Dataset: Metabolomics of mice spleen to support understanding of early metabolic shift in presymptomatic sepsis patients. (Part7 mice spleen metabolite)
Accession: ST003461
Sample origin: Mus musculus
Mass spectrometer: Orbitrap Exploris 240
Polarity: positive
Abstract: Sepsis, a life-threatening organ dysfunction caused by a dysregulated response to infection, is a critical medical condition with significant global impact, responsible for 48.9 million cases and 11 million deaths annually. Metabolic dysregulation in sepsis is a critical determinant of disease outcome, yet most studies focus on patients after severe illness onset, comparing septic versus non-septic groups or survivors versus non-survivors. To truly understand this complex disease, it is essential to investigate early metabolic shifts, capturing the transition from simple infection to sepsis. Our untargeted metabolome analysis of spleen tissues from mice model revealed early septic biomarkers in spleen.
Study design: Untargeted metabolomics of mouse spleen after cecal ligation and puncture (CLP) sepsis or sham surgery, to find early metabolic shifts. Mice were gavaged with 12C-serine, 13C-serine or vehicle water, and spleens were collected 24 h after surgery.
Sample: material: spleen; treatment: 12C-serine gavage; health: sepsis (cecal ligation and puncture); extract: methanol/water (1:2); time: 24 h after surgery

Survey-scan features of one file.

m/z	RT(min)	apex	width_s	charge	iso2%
98.984	1.10	2.5e5	5	-	-
76.039	1.11	2.0e6	3	-	-
161.128	1.11	1.6e6	3	-	-
198.097	1.11	1.4e6	3	-	-
270.120	1.11	9.2e5	2	-	-
243.027	1.11	7.1e5	4	-	-
261.037	1.11	5.2e5	5	-	-
241.031	1.11	3.2e5	3	-	-
109.028	1.11	2.8e5	5	-	-
88.039	1.12	2.1e6	3	-	-
170.092	1.12	1.6e6	3	-	-
163.978	1.12	1.4e6	3	-	-
148.004	1.12	1.2e6	3	-	-
87.055	1.12	9.1e5	3	-	-
74.024	1.12	6.9e5	3	-	-
398.033	1.12	4.7e5	3	-	-
95.060	1.12	3.5e5	4	-	-
414.008	1.12	3.5e5	2	-	-
267.041	1.12	3.4e5	2	-	-
157.074	1.12	3.1e5	3	-	-
108.011	1.13	1.2e6	3	-	-
376.051	1.13	6.7e5	3	-	-
196.968	1.13	5.9e5	3	-	-
539.022	1.13	5.3e5	3	-	-
127.022	1.13	3.3e5	3	-	-
222.029	1.15	2.4e6	4	1	-
262.140	1.15	2.1e6	3	1	-
113.000	1.15	2.0e6	3	-	-
86.096	1.15	1.9e6	4	-	-
193.082	1.15	1.1e6	3	-	-
206.055	1.15	8.9e5	4	-	-
125.000	1.15	8.8e5	3	-	-
185.071	1.15	8.1e5	4	-	-
262.176	1.15	5.0e5	3	-	-
445.206	1.15	3.9e5	3	-	-
220.093	1.16	1.7e6	3	-	-
117.959	1.16	1.0e6	5	-	-
110.027	1.16	9.1e5	3	-	-
198.053	1.16	7.5e5	3	-	-
358.210	1.16	6.0e5	3	-	-
203.066	1.16	5.3e5	3	-	-
401.216	1.16	3.7e5	3	-	-
283.998	1.16	3.2e5	4	-	-
163.071	1.17	1.2e6	3	-	-
270.120	1.17	5.4e5	3	-	-
258.144	1.17	4.0e5	5	-	-
327.040	1.17	3.8e5	3	-	-
189.980	1.17	3.6e5	2	-	-
190.082	1.17	2.8e5	3	-	-
250.122	1.18	2.3e6	3	-	-
262.151	1.18	1.7e6	3	-	-
148.080	1.18	1.2e6	3	-	-
148.097	1.18	8.6e5	3	-	-
131.053	1.18	7.5e5	2	-	-
289.162	1.18	5.9e5	3	-	-
101.071	1.18	5.4e5	2	-	-
248.088	1.18	5.3e5	4	-	-
326.108	1.18	3.9e5	3	-	-
177.087	1.19	2.2e6	3	-	-
159.077	1.19	3.9e5	3	-	-
209.103	1.19	3.6e5	3	-	-
116.071	1.20	1.5e6	4	-	-
158.092	1.20	1.3e6	3	-	-
221.077	1.20	1.1e6	5	1	-
176.116	1.20	1.0e6	3	-	-
247.058	1.20	6.9e5	3	-	-
130.097	1.20	6.8e5	3	-	-
204.098	1.20	6.6e5	3	-	-
157.108	1.20	5.3e5	3	-	-
441.176	1.20	4.6e5	3	-	-
112.087	1.20	3.0e5	3	-	-
102.055	1.21	1.9e6	5	1	-
191.066	1.21	9.9e5	3	-	-
533.258	1.21	7.9e5	3	-	-
125.001	1.21	6.3e5	2	-	-
76.076	1.21	4.4e5	3	-	-
173.056	1.21	3.1e5	6	-	-
537.195	1.21	2.6e5	2	-	-
192.123	1.21	2.6e5	3	-	-
157.170	1.22	2.4e6	4	1	-
202.078	1.22	1.9e6	7	1	-
84.044	1.22	1.6e6	5	-	-
198.124	1.22	1.3e6	3	-	-
283.110	1.22	1.2e6	3	-	-
284.135	1.22	9.5e5	3	-	-
180.087	1.22	8.1e5	5	-	-
124.087	1.22	7.1e5	3	-	-
332.192	1.22	6.0e5	3	-	-
247.985	1.22	5.2e5	3	-	-
271.104	1.22	3.5e5	3	-	-
153.092	1.22	3.2e5	3	-	-
166.114	1.22	3.1e5	3	-	-
358.035	1.22	3.1e5	3	-	-
349.033	1.22	2.7e5	2	-	-
207.098	1.23	1.5e6	3	-	-
198.097	1.23	1.3e6	4	-	-
132.102	1.23	3.2e5	5	-	-
86.060	1.23	3.2e5	4	-	-
216.098	1.23	2.5e5	3	-	-
335.193	1.24	1.6e6	3	-	-
234.108	1.24	1.6e6	4	1	-
160.097	1.24	5.3e5	3	-	-
249.072	1.25	1.1e6	3	-	-
122.027	1.25	9.7e5	3	-	-
290.146	1.25	6.3e5	3	-	-
84.081	1.25	3.0e5	3	-	-
85.028	1.27	2.8e5	7	-	-
90.091	1.27	2.5e5	3	-	-
289.162	1.28	1.5e6	3	1	-
118.084	1.28	1.1e6	3	-	-
203.053	1.28	7.3e5	5	1	-
205.082	1.28	6.8e5	3	-	-
120.102	1.28	6.7e5	4	-	-
285.119	1.28	4.6e5	5	-	-
219.027	1.28	4.4e5	4	-	-
244.093	1.28	4.4e5	3	-	-
117.959	1.29	1.3e6	5	-	-
235.165	1.29	7.3e5	3	-	-
217.082	1.29	6.0e5	3	-	-
89.964	1.29	5.4e5	12	-	-
118.081	1.29	4.0e5	3	-	-
176.103	1.30	5.7e5	3	-	-
166.053	1.30	3.9e5	3	-	-
189.087	1.30	3.1e5	3	-	-
363.235	1.31	8.9e5	3	-	-
241.129	1.31	5.5e5	3	-	-
244.165	1.31	4.8e5	4	-	-
247.153	1.31	4.5e5	3	-	-
73.969	1.31	4.0e5	21	-	-
146.081	1.31	2.9e5	3	-	-
204.098	1.32	1.1e6	3	1	-
262.103	1.32	9.7e5	5	1	-
186.087	1.32	8.1e5	3	-	-
173.042	1.32	7.8e5	3	1	-
187.071	1.32	7.6e5	3	-	-
318.202	1.32	5.2e5	3	-	-
168.087	1.32	3.8e5	3	-	-
113.000	1.33	2.5e6	3	-	-
198.089	1.33	2.2e6	3	1	-
184.073	1.33	1.6e6	5	-	-
186.076	1.33	1.2e6	3	-	-
201.087	1.33	1.1e6	3	1	-
222.097	1.33	1.1e6	3	-	-
244.079	1.33	1.1e6	3	-	-
260.053	1.33	1.0e6	3	-	-
159.076	1.33	8.7e5	4	1	-
240.096	1.33	4.9e5	2	-	-
138.055	1.33	4.7e5	3	-	-
256.069	1.33	4.5e5	2	-	-
168.066	1.33	3.6e5	3	-	-
235.092	1.34	8.4e5	3	1	-
370.074	1.35	6.1e5	3	-	-
130.086	1.35	5.4e5	3	-	-
69.034	1.35	3.1e5	5	-	-
90.055	1.36	2.1e6	2	-	-
86.060	1.36	1.4e6	3	-	-
192.979	1.36	5.6e5	3	-	-
129.102	1.36	5.4e5	3	-	-
115.037	1.36	5.0e5	3	-	-
277.170	1.36	3.3e5	7	-	-
290.146	1.38	1.2e6	3	-	-
89.964	1.38	4.9e5	9	-	-
172.166	1.39	1.0e6	3	-	-
191.103	1.39	1.0e6	3	-	-
69.137	1.39	9.5e5	3	-	-
85.028	1.39	6.6e5	3	-	-
163.110	1.39	5.7e5	4	-	-
111.148	1.39	5.0e5	3	-	-
173.092	1.39	4.3e5	3	-	-
88.076	1.39	4.0e5	5	-	-
120.066	1.39	3.0e5	4	-	-
275.135	1.40	2.4e6	3	1	-
69.045	1.40	1.3e6	3	1	-
102.091	1.40	9.3e5	3	-	-
203.086	1.40	5.5e5	4	-	-
257.124	1.40	4.6e5	3	-	-
245.077	1.41	1.0e6	3	1	-
263.087	1.41	9.5e5	3	-	-
177.087	1.42	1.3e6	3	-	-
114.091	1.42	1.1e6	5	1	-
289.187	1.42	9.6e5	3	1	-
132.102	1.42	6.4e5	5	-	-
147.076	1.42	5.0e5	3	-	-
247.042	1.42	4.9e5	2	-	-
76.076	1.43	1.8e6	2	-	-
237.054	1.43	3.6e5	3	-	-
390.210	1.43	3.1e5	2	-	-
391.182	1.44	6.3e5	3	-	-
230.113	1.44	3.7e5	4	-	-
278.128	1.45	1.8e6	3	1	4
205.082	1.45	1.7e6	3	1	-
221.113	1.45	1.2e6	3	-	-
222.097	1.45	1.1e6	5	1	-
382.182	1.45	6.4e5	3	-	-
183.074	1.45	3.2e5	3	-	-
260.053	1.45	2.9e5	5	1	-
337.161	1.47	1.9e6	3	1	3
244.079	1.47	7.8e5	5	1	-
186.076	1.47	6.2e5	5	1	-
215.995	1.47	6.1e5	3	-	-
